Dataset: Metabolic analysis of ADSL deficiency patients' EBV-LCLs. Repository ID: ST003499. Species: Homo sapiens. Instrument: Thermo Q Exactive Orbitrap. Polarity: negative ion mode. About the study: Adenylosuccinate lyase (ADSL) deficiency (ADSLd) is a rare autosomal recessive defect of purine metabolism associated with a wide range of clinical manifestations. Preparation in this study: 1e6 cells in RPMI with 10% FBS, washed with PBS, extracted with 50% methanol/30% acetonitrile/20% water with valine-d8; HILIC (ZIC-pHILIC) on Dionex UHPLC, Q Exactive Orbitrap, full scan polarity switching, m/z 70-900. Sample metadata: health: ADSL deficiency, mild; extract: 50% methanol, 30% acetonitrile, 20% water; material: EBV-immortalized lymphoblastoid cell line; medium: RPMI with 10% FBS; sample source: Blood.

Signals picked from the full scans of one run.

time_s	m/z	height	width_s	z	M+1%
1370	217.836	5.0e4	119	-	-
1373	114.936	8.1e4	17	-	-
1374	125.900	1.8e5	9	-	-
1381	125.900	2.1e5	11	-	-
1382	291.896	1.2e5	142	-	-
1384	123.902	5.7e5	14	-	-
1387	417.857	5.5e4	27	-	-
1388	364.874	7.9e4	71	-	-
1391	114.936	9.2e4	15	-	-
1392	125.900	1.7e5	6	-	-
1395	450.842	4.9e4	24	-	-
1396	80.917	2.8e5	33	-	-
1396	298.047	5.3e4	89	-	-
1402	73.030	4.4e5	286	-	-
1402	125.900	1.9e5	17	-	-
1404	114.936	6.3e4	14	-	-
1405	78.919	2.4e5	67	-	-
1410	129.092	6.4e5	24	-	-
1418	123.902	5.6e5	60	-	-
1419	125.900	1.9e5	10	-	-
1419	76.970	1.8e5	90	-	-
1419	219.210	5.2e4	17	-	-
1421	80.917	2.8e5	29	-	-
1423	114.936	7.2e4	9	-	-
1424	125.900	2.2e5	13	-	-
1426	94.993	1.2e5	20	-	-
1433	85.030	3.1e5	48	-	-
1433	101.024	2.9e5	106	-	-
1444	125.900	2.0e5	13	-	-
1447	94.993	1.1e5	39	-	-
1451	219.210	6.5e4	27	-	-
1452	80.917	2.4e5	13	-	-
1452	125.900	2.0e5	11	-	-
1454	114.936	8.9e4	18	-	-
1461	125.900	2.0e5	17	-	-
1461	219.207	5.5e4	36	-	-
1466	123.902	5.3e5	23	-	-
1471	129.092	6.1e5	22	-	-
1471	142.051	1.1e5	41	-	-
1479	125.900	1.9e5	16	-	-
1480	114.936	8.1e4	23	-	-
1487	94.993	8.9e4	9	-	-
1487	122.994	5.1e4	10	-	-
1489	125.900	2.1e5	10	-	-
